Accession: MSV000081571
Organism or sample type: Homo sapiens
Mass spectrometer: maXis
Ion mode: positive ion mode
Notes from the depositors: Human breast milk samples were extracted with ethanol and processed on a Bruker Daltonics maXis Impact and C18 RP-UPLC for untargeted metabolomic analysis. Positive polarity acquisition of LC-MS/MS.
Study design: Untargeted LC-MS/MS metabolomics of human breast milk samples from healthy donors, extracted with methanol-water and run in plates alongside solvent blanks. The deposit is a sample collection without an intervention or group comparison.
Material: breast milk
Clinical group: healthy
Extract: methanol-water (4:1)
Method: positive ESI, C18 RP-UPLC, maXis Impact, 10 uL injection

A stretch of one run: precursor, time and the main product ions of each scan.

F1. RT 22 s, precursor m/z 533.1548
182.0333; 13 | 191.0393; 33 | 200.0439; 21 | 251.0574; 5 | 254.0540; 4 | 261.0280; 7 | 263.0605; 31 | 272.0639; 40 | 279.0403; 12 | 281.0697; 22 | 321.0489; 15 | 332.0869; 5 | 344.0836; 13 | 353.0912; 44 | 362.0954; 100 | 363.0947; 8 | 364.0842; 4

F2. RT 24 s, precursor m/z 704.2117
163.0600; 12 | 325.1134; 5 | 353.0906; 4 | 362.0967; 26 | 365.1053; 100 | 366.1078; 6

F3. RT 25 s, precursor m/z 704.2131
145.0495; 5 | 163.0601; 14 | 325.1144; 5 | 353.0915; 5 | 362.0969; 25 | 365.1056; 100 | 366.1083; 7

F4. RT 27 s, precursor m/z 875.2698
353.0933; 4 | 362.0966; 100 | 363.0980; 8 | 533.1527; 15 | 533.6597; 4

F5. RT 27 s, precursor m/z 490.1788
84.0429; 10 | 85.0309; 6 | 91.0402; 5 | 97.0284; 9 | 102.0572; 10 | 127.0380; 9 | 130.0497; 43 | 145.0489; 19 | 148.0606; 100 | 149.0657; 6 | 163.0608; 20 | 164.0689; 5 | 166.0846; 6 | 244.1000; 7 | 264.1197; 10 | 292.1171; 7 | 310.1299; 22 | 311.1279; 5 | 320.0864; 5 | 365.1091; 5

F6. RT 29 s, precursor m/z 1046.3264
163.0621; 5 | 325.1120; 7 | 343.1219; 4 | 362.0959; 100 | 363.0982; 7 | 365.1051; 18 | 533.1539; 44 | 533.6567; 16 | 534.1581; 6

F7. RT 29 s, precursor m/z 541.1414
127.0492; 7 | 163.0595; 9 | 174.9692; 8 | 216.9813; 12 | 234.9895; 9 | 242.9935; 8 | 257.1560; 7 | 275.0043; 7 | 277.0018; 100 | 278.0059; 18 | 279.0030; 10 | 295.0123; 31 | 319.0147; 10 | 321.0104; 8 | 331.0197; 13 | 337.0197; 17 | 361.0795; 18 | 370.0891; 10 | 379.0363; 33 | 397.0440; 57 | 398.0499; 13 | 439.0524; 9

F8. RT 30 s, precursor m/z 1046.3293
325.1119; 8 | 343.1248; 5 | 362.0970; 100 | 363.0993; 6 | 365.1067; 22 | 533.1537; 37 | 533.6575; 19 | 534.1553; 5

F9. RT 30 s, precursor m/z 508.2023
85.0289; 5 | 91.0391; 4 | 103.0557; 9 | 107.0487; 7 | 120.0810; 100 | 121.0843; 9 | 127.0402; 5 | 131.0492; 9 | 138.0547; 18 | 145.0502; 9 | 163.0629; 8 | 166.0859; 83 | 166.1140; 5 | 167.0876; 10 | 204.0863; 7 | 279.0366; 12 | 365.1006; 32

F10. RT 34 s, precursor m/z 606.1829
182.0301; 8 | 191.0367; 11 | 242.0518; 9 | 251.0641; 8 | 255.0673; 5 | 261.0414; 7 | 263.0541; 15 | 264.0635; 19 | 266.0811; 5 | 272.0670; 25 | 273.0695; 10 | 279.0427; 10 | 281.0732; 10 | 321.0467; 11 | 331.0746; 6 | 344.0860; 11 | 353.0902; 28 | 354.0961; 9 | 362.0969; 100 | 362.8613; 6 | 365.1064; 30 | 435.1201; 7

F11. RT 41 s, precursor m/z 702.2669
127.0421; 4 | 145.0519; 9 | 163.0592; 25 | 272.0642; 11 | 281.0725; 5 | 325.1140; 10 | 343.1211; 4 | 353.0925; 17 | 362.0973; 100 | 363.0994; 6 | 365.1077; 21

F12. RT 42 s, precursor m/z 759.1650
261.0278; 59 | 279.0378; 65 | 280.0521; 7 | 321.0503; 62 | 322.0439; 10 | 365.0977; 14 | 393.0719; 23 | 397.0595; 7 | 417.0434; 46 | 418.0654; 8 | 419.0474; 9 | 419.0827; 8 | 435.0599; 77 | 436.0530; 7 | 439.0678; 7 | 473.0298; 6 | 483.1017; 100 | 484.1232; 14 | 531.0352; 7 | 603.1445; 55 | 604.1486; 12 | 622.0249; 6

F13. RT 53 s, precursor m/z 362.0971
85.0345; 43 | 105.0369; 33 | 110.9727; 38 | 127.0337; 34 | 144.9805; 45 | 145.0521; 91 | 152.9900; 40 | 153.0416; 40 | 163.0756; 88 | 167.0308; 33 | 170.9788; 42 | 191.0449; 40 | 192.0447; 46 | 213.0083; 33 | 227.0056; 53 | 272.0555; 41 | 279.0419; 39 | 279.0917; 47 | 295.0979; 36 | 297.1662; 33 | 318.9496; 36 | 347.0911; 100

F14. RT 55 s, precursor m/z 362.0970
91.0389; 55 | 97.9682; 60 | 123.9964; 50 | 138.0209; 40 | 145.0125; 41 | 148.0289; 51 | 161.0030; 39 | 161.0271; 47 | 163.0765; 72 | 164.0857; 43 | 167.0828; 40 | 178.0189; 44 | 182.0357; 100 | 191.0385; 86 | 203.0202; 41 | 224.0009; 50 | 251.0644; 71 | 279.0917; 55 | 305.0825; 38

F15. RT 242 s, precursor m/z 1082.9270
169.1307; 46 | 197.1263; 48 | 243.1093; 77 | 252.1072; 46 | 298.1794; 63 | 356.1929; 50 | 408.2245; 48 | 426.2343; 96 | 448.2312; 54 | 572.3273; 52 | 572.8286; 51 | 598.3204; 83 | 711.4014; 67 | 784.9363; 56 | 785.4452; 100 | 839.9629; 76 | 840.4442; 52 | 862.4805; 74 | 863.4783; 61 | 937.5133; 59 | 1043.5599; 48 | 1053.0571; 53

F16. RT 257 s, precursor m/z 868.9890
136.0755; 35 | 169.1344; 43 | 183.1495; 61 | 197.1268; 34 | 199.1800; 95 | 205.1181; 62 | 211.1438; 34 | 227.1740; 100 | 230.1138; 54 | 252.1082; 47 | 280.1658; 93 | 282.1813; 35 | 298.1754; 48 | 340.2590; 34 | 448.2314; 56 | 572.3275; 41 | 666.3507; 27 | 691.3498; 41 | 711.4010; 29 | 729.4070; 41 | 740.3711; 36 | 862.4792; 59

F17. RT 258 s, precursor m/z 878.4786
86.0963; 25 | 110.0699; 22 | 183.1131; 20 | 183.1496; 28 | 199.1804; 99 | 227.1763; 100 | 228.1353; 27 | 228.1751; 20 | 230.1133; 17 | 243.1142; 30 | 252.1079; 17 | 280.1715; 20 | 340.2580; 28 | 341.2176; 16 | 365.2071; 23 | 448.2256; 19 | 519.2740; 23 | 565.3337; 17 | 598.3117; 17 | 711.4095; 16 | 729.3946; 15 | 858.7755; 20

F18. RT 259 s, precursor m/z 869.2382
110.0708; 50 | 136.0767; 45 | 169.1324; 72 | 183.1478; 70 | 199.1792; 100 | 205.1167; 78 | 211.1438; 85 | 227.1763; 98 | 252.1093; 44 | 280.1646; 92 | 282.1803; 40 | 298.1757; 38 | 365.1993; 45 | 448.2254; 73 | 470.2772; 33 | 485.2365; 33 | 572.3259; 48 | 572.8265; 37 | 581.2916; 35 | 711.4045; 42 | 729.4028; 56 | 862.4791; 74

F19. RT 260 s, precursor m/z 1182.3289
157.1340; 36 | 185.1281; 64 | 298.1785; 19 | 298.2119; 100 | 299.2128; 24 | 415.2520; 22 | 426.2334; 39 | 427.2318; 17 | 448.2269; 17 | 485.2349; 18 | 729.4005; 28 | 765.4109; 22 | 784.9436; 55 | 785.4453; 44 | 785.9459; 19 | 862.4735; 43 | 895.5234; 19 | 988.0500; 18 | 988.5544; 18 | 1143.6508; 69 | 1144.6550; 59 | 1182.3334; 28

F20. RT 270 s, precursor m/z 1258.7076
169.1333; 32 | 205.1182; 34 | 226.1171; 49 | 280.1660; 32 | 354.1778; 60 | 426.2377; 52 | 453.2462; 37 | 552.3141; 41 | 572.3240; 43 | 613.8654; 32 | 614.3654; 27 | 707.4116; 35 | 713.4325; 30 | 756.4416; 30 | 756.9529; 32 | 784.9416; 42 | 785.4409; 34 | 806.4912; 31 | 862.4775; 34 | 1059.6625; 50 | 1143.6505; 100 | 1144.6512; 50

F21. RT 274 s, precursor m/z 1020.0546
143.1154; 38 | 169.1319; 89 | 171.1100; 23 | 197.1255; 46 | 211.1406; 28 | 313.1906; 32 | 325.1856; 100 | 326.1892; 32 | 396.2256; 60 | 397.2388; 29 | 415.2523; 43 | 448.2303; 43 | 509.3092; 46 | 510.3098; 26 | 572.3307; 32 | 572.8298; 51 | 622.3912; 38 | 623.3992; 26 | 862.4822; 37 | 934.5290; 27 | 977.5247; 24 | 977.7816; 25

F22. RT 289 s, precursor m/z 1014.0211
169.1319; 26 | 183.1489; 47 | 198.1220; 27 | 199.1807; 23 | 211.1441; 36 | 226.1189; 100 | 227.1203; 23 | 227.1733; 25 | 309.1571; 31 | 323.1739; 52 | 327.1673; 22 | 354.1755; 45 | 355.2357; 32 | 396.2265; 25 | 426.2333; 24 | 436.2550; 39 | 453.2448; 38 | 511.2932; 25 | 572.3292; 23 | 598.3021; 26 | 624.3710; 41 | 697.3767; 23

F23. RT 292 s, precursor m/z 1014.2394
183.1501; 63 | 198.1233; 25 | 211.1434; 35 | 226.1205; 100 | 226.1534; 20 | 240.0959; 19 | 280.1640; 25 | 323.1681; 35 | 325.1848; 20 | 327.1693; 24 | 354.1757; 49 | 397.2208; 20 | 436.2563; 24 | 511.2820; 29 | 583.3197; 21 | 598.3065; 21 | 624.3806; 29 | 697.3627; 19 | 889.5184; 20 | 905.5018; 24 | 946.5356; 20 | 952.5222; 26

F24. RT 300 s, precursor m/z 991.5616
110.0695; 21 | 115.0859; 21 | 138.0524; 16 | 183.1480; 49 | 198.1173; 19 | 211.1439; 45 | 217.1324; 14 | 226.1187; 100 | 245.1298; 19 | 323.1724; 19 | 327.1663; 16 | 339.2033; 20 | 354.1792; 16 | 355.1838; 14 | 408.2609; 17 | 422.2362; 14 | 436.2558; 15 | 572.3268; 16 | 596.3826; 13 | 624.3685; 30 | 753.4483; 15 | 905.4802; 17

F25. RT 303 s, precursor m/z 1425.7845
183.1518; 28 | 198.1240; 16 | 211.1434; 22 | 226.1173; 100 | 226.1522; 18 | 257.1270; 14 | 323.1731; 25 | 338.1791; 14 | 356.1903; 13 | 408.2587; 26 | 436.2520; 41 | 470.2375; 21 | 511.2862; 19 | 598.3015; 20 | 624.3806; 35 | 625.3707; 16 | 862.4692; 14 | 1059.6111; 25 | 1060.6434; 16 | 1189.9139; 23 | 1190.4294; 16 | 1354.7605; 15

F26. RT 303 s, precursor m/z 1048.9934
129.0997; 13 | 183.1493; 33 | 199.1177; 11 | 211.1465; 15 | 226.1195; 100 | 226.1541; 17 | 260.1131; 13 | 261.1210; 12 | 323.1689; 25 | 327.1719; 17 | 340.2009; 11 | 354.1838; 19 | 366.1442; 12 | 410.2354; 14 | 422.2415; 12 | 436.2520; 37 | 453.2450; 15 | 464.2330; 12 | 552.3124; 12 | 598.2965; 13 | 624.3673; 23 | 889.5283; 11

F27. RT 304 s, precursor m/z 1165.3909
183.1487; 45 | 198.1245; 25 | 211.1442; 46 | 226.1180; 100 | 226.1577; 20 | 309.1583; 27 | 323.1720; 32 | 327.1657; 33 | 339.2042; 19 | 345.1799; 20 | 354.1787; 26 | 426.2361; 21 | 436.2552; 62 | 437.2568; 24 | 452.2844; 25 | 453.2502; 22 | 470.2404; 27 | 507.2156; 19 | 598.3047; 27 | 624.3682; 29 | 1059.6210; 28 | 1143.6708; 19

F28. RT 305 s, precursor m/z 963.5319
101.0733; 16 | 129.1006; 14 | 136.0753; 14 | 169.1352; 22 | 171.1116; 15 | 183.1503; 56 | 198.1281; 14 | 200.1429; 13 | 211.1442; 48 | 217.1356; 16 | 226.1190; 100 | 226.1599; 17 | 227.1236; 16 | 245.1293; 18 | 323.1743; 15 | 327.1685; 13 | 408.2422; 14 | 422.2422; 13 | 436.2538; 34 | 453.2457; 22 | 533.2966; 13 | 716.3519; 14

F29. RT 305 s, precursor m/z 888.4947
101.0699; 17 | 110.0711; 18 | 115.0839; 28 | 169.1317; 20 | 183.1467; 36 | 211.1429; 46 | 212.1054; 15 | 217.1350; 14 | 226.1187; 100 | 227.1128; 21 | 228.1324; 15 | 323.1678; 21 | 340.1882; 17 | 354.1801; 14 | 381.2124; 15 | 410.2403; 14 | 436.2498; 14 | 444.2486; 15 | 507.2247; 25 | 624.3647; 27 | 697.3843; 17 | 829.4797; 14

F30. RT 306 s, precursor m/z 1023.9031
115.0865; 20 | 183.1498; 49 | 185.0937; 31 | 211.1425; 63 | 212.1444; 20 | 226.1181; 100 | 245.1297; 22 | 268.1286; 99 | 286.1405; 67 | 323.1696; 30 | 327.1618; 21 | 339.1973; 20 | 342.2393; 38 | 354.1779; 22 | 371.2279; 33 | 381.2135; 55 | 399.2243; 53 | 453.2469; 20 | 507.2227; 39 | 598.3043; 24 | 845.4243; 21 | 1023.9132; 41

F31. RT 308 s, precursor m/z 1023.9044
110.0716; 21 | 169.1333; 15 | 183.1474; 49 | 198.1204; 15 | 211.1446; 62 | 226.1169; 100 | 227.1177; 16 | 268.1289; 54 | 286.1407; 39 | 323.1693; 36 | 325.1862; 18 | 327.1682; 22 | 354.1789; 35 | 371.2276; 20 | 381.2137; 31 | 399.2239; 16 | 436.2567; 20 | 507.2276; 25 | 552.3136; 17 | 624.3692; 29 | 697.3682; 27 | 862.4749; 18

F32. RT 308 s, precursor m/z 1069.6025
110.0719; 20 | 169.1325; 19 | 183.1484; 49 | 203.1203; 18 | 211.1436; 50 | 226.1186; 100 | 226.1538; 19 | 227.1252; 18 | 323.1708; 25 | 327.1659; 19 | 339.2030; 28 | 354.1790; 27 | 408.2653; 16 | 436.2561; 43 | 448.2291; 17 | 453.2478; 20 | 507.2173; 28 | 511.2884; 35 | 598.3002; 22 | 624.3707; 29 | 640.3734; 31 | 697.3636; 22

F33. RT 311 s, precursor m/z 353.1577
156.9988; 9 | 166.9525; 8 | 170.9444; 7 | 199.0702; 10 | 201.0804; 6 | 202.9186; 7 | 204.9515; 6 | 207.0531; 11 | 215.9274; 8 | 219.0378; 6 | 226.0301; 7 | 231.0620; 6 | 233.0703; 7 | 254.0413; 6 | 266.0893; 7 | 267.1155; 7 | 268.9737; 6 | 291.1614; 5 | 353.1568; 100

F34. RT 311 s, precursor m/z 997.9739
169.1321; 18 | 183.1490; 57 | 198.1238; 20 | 211.1445; 44 | 226.1185; 100 | 226.1539; 17 | 268.1296; 47 | 286.1390; 51 | 323.1701; 38 | 327.1662; 19 | 339.2030; 15 | 354.1771; 30 | 381.2131; 36 | 399.2242; 33 | 436.2539; 40 | 453.2456; 20 | 507.2218; 21 | 511.2869; 25 | 598.3026; 19 | 624.3716; 42 | 697.3702; 18 | 862.4774; 20

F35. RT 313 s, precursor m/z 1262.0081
101.0729; 22 | 183.1483; 59 | 197.1264; 22 | 211.1408; 39 | 226.1190; 100 | 226.1532; 19 | 227.1254; 18 | 268.1340; 17 | 268.1693; 22 | 310.2099; 22 | 323.1687; 40 | 399.2291; 19 | 410.2385; 28 | 436.2599; 22 | 511.2953; 32 | 598.3097; 17 | 599.3145; 18 | 624.3716; 23 | 947.5311; 18 | 1059.6202; 18 | 1143.6410; 18 | 1144.6500; 18

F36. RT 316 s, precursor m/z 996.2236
169.1332; 18 | 183.1482; 68 | 198.1234; 27 | 211.1427; 58 | 226.1178; 100 | 227.1217; 22 | 261.1244; 17 | 268.1307; 32 | 286.1383; 24 | 298.1759; 19 | 323.1709; 33 | 327.1689; 19 | 340.1642; 19 | 354.1760; 36 | 371.2254; 18 | 381.2145; 21 | 399.2231; 22 | 436.2572; 24 | 511.2832; 23 | 598.2993; 21 | 624.3680; 30 | 862.4758; 18

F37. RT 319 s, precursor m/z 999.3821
183.1512; 47 | 198.1259; 21 | 211.1430; 52 | 226.1184; 100 | 227.1234; 26 | 268.1275; 44 | 286.1402; 23 | 323.1723; 52 | 325.2222; 18 | 327.1657; 25 | 354.1762; 30 | 381.2184; 18 | 422.2416; 16 | 436.2555; 31 | 453.2438; 19 | 485.2357; 17 | 507.2287; 24 | 566.3220; 25 | 624.3782; 26 | 663.4136; 34 | 677.3936; 18 | 697.3786; 18

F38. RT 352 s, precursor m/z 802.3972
152.0745; 6 | 220.0362; 25 | 268.0575; 15 | 286.0779; 7 | 337.2749; 100 | 338.2779; 15 | 350.1630; 4 | 556.3019; 19 | 802.4011; 5

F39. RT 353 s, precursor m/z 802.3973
149.1353; 5 | 220.0364; 28 | 250.0467; 6 | 252.2727; 7 | 337.2747; 100 | 338.2743; 28 | 379.4067; 6 | 405.0601; 6 | 408.9900; 8 | 448.1191; 6 | 466.1331; 7 | 483.0401; 6 | 586.8441; 6 | 600.8871; 7 | 604.3203; 6 | 604.9160; 7 | 612.8588; 5 | 629.0602; 6 | 653.3047; 6 | 698.3939; 7 | 765.9086; 6 | 766.3870; 5

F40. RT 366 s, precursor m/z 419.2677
211.1026; 13 | 229.1097; 22 | 247.1209; 55 | 248.1241; 10 | 265.1322; 100 | 266.1346; 6 | 283.1438; 9 | 419.2668; 5

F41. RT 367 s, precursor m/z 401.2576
211.1011; 7 | 229.1132; 18 | 247.1199; 57 | 249.1543; 6 | 265.1316; 100 | 266.1351; 14 | 283.1433; 9

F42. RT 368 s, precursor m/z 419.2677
149.0603; 5 | 211.0976; 12 | 229.1102; 20 | 247.1212; 74 | 248.1241; 10 | 265.1316; 100 | 266.1385; 19 | 283.1411; 14 | 359.0800; 5

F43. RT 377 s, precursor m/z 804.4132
152.0691; 10 | 170.0821; 12 | 220.0309; 18 | 251.0588; 7 | 287.0603; 7 | 294.0739; 15 | 339.2884; 100 | 340.3002; 10 | 345.9609; 10 | 350.1413; 11 | 368.1533; 8 | 409.0496; 8 | 480.3044; 8 | 540.3070; 26 | 558.3196; 63 | 559.3135; 21 | 588.3417; 13 | 589.3337; 8 | 597.6565; 7 | 606.3496; 8 | 633.7821; 6 | 786.4202; 9

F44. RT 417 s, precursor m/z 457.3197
239.1319; 16 | 257.1422; 25 | 275.1536; 100 | 276.1569; 19 | 277.1847; 5 | 293.1636; 47 | 294.1702; 5 | 311.1747; 7

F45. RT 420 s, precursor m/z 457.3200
239.1329; 9 | 257.1402; 27 | 275.1536; 100 | 276.1559; 20 | 277.1878; 9 | 293.1637; 49 | 294.1647; 8

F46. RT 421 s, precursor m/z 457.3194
239.1331; 11 | 257.1402; 19 | 275.1521; 100 | 276.1558; 6 | 293.1622; 35 | 311.1718; 7

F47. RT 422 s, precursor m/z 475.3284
143.9970; 4 | 239.1362; 19 | 240.1327; 7 | 257.1457; 31 | 258.1460; 5 | 275.1541; 100 | 276.1591; 21 | 293.0956; 5 | 293.1641; 45 | 294.1321; 5 | 294.1671; 5 | 297.1370; 4 | 311.1701; 7 | 341.2042; 5 | 385.0913; 4

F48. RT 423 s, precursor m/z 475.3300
201.0143; 5 | 239.1322; 11 | 253.0753; 4 | 257.1431; 14 | 275.1528; 100 | 276.1557; 13 | 293.1620; 45 | 294.1612; 6 | 299.0345; 4 | 311.1860; 5 | 353.2026; 6 | 391.0108; 4

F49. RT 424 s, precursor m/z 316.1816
81.0716; 5 | 91.0536; 4 | 99.0837; 5 | 105.0410; 6 | 131.0845; 6 | 132.0870; 4 | 149.0599; 15 | 150.0664; 5 | 152.9941; 5 | 163.1107; 4 | 177.0087; 5 | 178.1199; 4 | 201.0137; 5 | 205.0702; 6 | 239.1309; 9 | 247.0644; 4 | 257.1406; 20 | 262.2273; 4 | 275.1541; 100 | 276.1571; 14 | 293.1604; 21 | 294.1664; 10

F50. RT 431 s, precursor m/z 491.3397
265.1511; 14 | 283.1595; 58 | 284.1650; 8 | 301.1688; 100 | 302.1736; 22

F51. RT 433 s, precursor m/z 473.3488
112.0294; 11 | 131.0011; 18 | 149.0129; 18 | 167.0225; 29 | 211.2038; 8 | 217.1275; 55 | 223.0482; 65 | 224.0495; 8 | 226.1318; 13 | 267.1629; 10 | 285.1751; 33 | 303.1833; 100 | 304.1868; 15 | 305.1915; 7 | 321.1927; 22 | 322.2254; 46 | 322.7316; 16 | 359.2103; 76 | 360.2110; 14 | 377.2204; 41 | 378.2242; 12 | 473.3430; 9

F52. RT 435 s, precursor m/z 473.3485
112.0288; 25 | 119.0012; 14 | 121.0357; 19 | 130.9985; 38 | 149.0114; 24 | 167.0231; 66 | 185.0322; 20 | 217.1272; 29 | 223.0487; 98 | 267.1624; 35 | 285.1766; 17 | 303.1829; 100 | 304.1893; 37 | 321.1990; 43 | 322.2273; 77 | 323.2267; 17 | 341.2017; 16 | 359.2099; 73 | 360.2099; 15 | 377.2217; 52 | 378.2235; 14 | 473.3463; 24

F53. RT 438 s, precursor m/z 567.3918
267.1609; 20 | 283.1562; 17 | 285.1740; 17 | 301.1679; 33 | 302.1689; 7 | 303.1851; 100 | 304.1838; 14 | 321.1917; 14 | 341.1967; 7 | 567.3836; 12

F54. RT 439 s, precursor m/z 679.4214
184.0789; 8 | 267.1649; 14 | 285.1716; 18 | 303.1839; 100 | 304.1902; 8 | 315.1696; 19 | 321.1941; 43 | 329.2051; 6 | 333.1864; 6 | 341.1919; 14 | 355.2215; 5 | 359.2081; 41 | 360.2115; 6 | 365.1403; 6 | 373.2230; 8 | 375.2456; 7 | 377.2247; 9 | 395.1882; 9 | 411.1572; 5 | 551.3980; 8 | 569.4030; 8 | 570.4031; 9

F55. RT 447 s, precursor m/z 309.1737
108.0523; 7 | 146.9917; 6 | 149.0088; 9 | 153.0186; 6 | 155.0207; 6 | 165.0050; 8 | 169.0172; 6 | 171.0124; 29 | 180.9824; 7 | 181.0326; 6 | 200.8547; 6 | 202.8807; 7 | 211.9703; 7 | 218.8619; 8 | 220.8944; 8 | 223.0513; 6 | 238.8797; 7 | 258.8627; 6 | 275.1526; 9 | 291.1640; 22 | 292.1754; 9 | 309.1743; 100

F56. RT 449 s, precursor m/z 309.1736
105.0348; 6 | 112.9669; 5 | 130.9967; 7 | 137.0088; 8 | 142.9954; 5 | 144.9916; 7 | 145.0577; 6 | 165.0005; 7 | 167.0022; 8 | 173.0176; 10 | 179.0213; 10 | 183.0935; 6 | 201.0776; 5 | 218.8651; 12 | 236.8869; 6 | 263.1100; 7 | 278.8830; 5 | 291.1640; 11 | 291.2680; 8 | 292.1705; 7 | 307.1610; 7 | 309.1727; 100

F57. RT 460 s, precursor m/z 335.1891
130.9999; 16 | 139.0042; 12 | 140.9841; 33 | 142.9780; 14 | 149.0103; 17 | 153.9932; 14 | 157.0149; 20 | 166.9997; 15 | 174.9906; 18 | 179.0319; 13 | 185.0090; 25 | 187.0023; 17 | 189.0036; 17 | 189.0376; 12 | 193.0229; 13 | 199.0230; 19 | 209.0088; 13 | 213.0343; 12 | 317.1801; 95 | 318.1806; 21 | 333.1523; 13 | 335.1882; 100

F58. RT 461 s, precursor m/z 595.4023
317.1785; 75 | 318.1801; 15 | 335.1890; 100 | 336.1949; 19

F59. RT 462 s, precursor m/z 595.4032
317.1787; 72 | 318.1832; 13 | 335.1895; 100 | 336.1931; 17

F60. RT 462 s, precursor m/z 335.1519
130.9995; 19 | 140.9837; 27 | 142.9982; 17 | 155.0022; 22 | 157.0170; 14 | 166.9987; 19 | 169.0180; 15 | 170.9948; 28 | 174.9903; 41 | 178.9782; 14 | 184.9839; 16 | 185.0081; 20 | 186.9951; 16 | 189.0040; 34 | 203.0220; 16 | 205.0349; 18 | 207.0503; 15 | 223.0312; 14 | 317.1790; 100 | 318.1852; 17 | 331.1359; 14 | 333.1564; 29

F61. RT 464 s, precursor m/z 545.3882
317.1788; 69 | 318.1818; 17 | 335.1902; 100 | 336.1917; 18 | 337.2005; 5

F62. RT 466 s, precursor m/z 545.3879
317.1797; 89 | 318.1785; 9 | 319.1909; 4 | 335.1900; 100 | 336.1909; 16

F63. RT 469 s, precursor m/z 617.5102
184.0726; 55 | 225.1656; 14 | 287.9498; 16 | 291.2297; 26 | 303.1894; 14 | 313.2660; 24 | 317.1803; 18 | 321.2010; 12 | 331.2189; 15 | 331.9484; 20 | 335.1899; 23 | 337.1499; 17 | 341.1642; 13 | 364.2523; 13 | 377.1865; 23 | 378.1917; 13 | 393.9664; 12 | 413.9726; 14 | 415.9656; 20 | 455.9884; 22 | 540.0013; 55 | 617.5116; 100
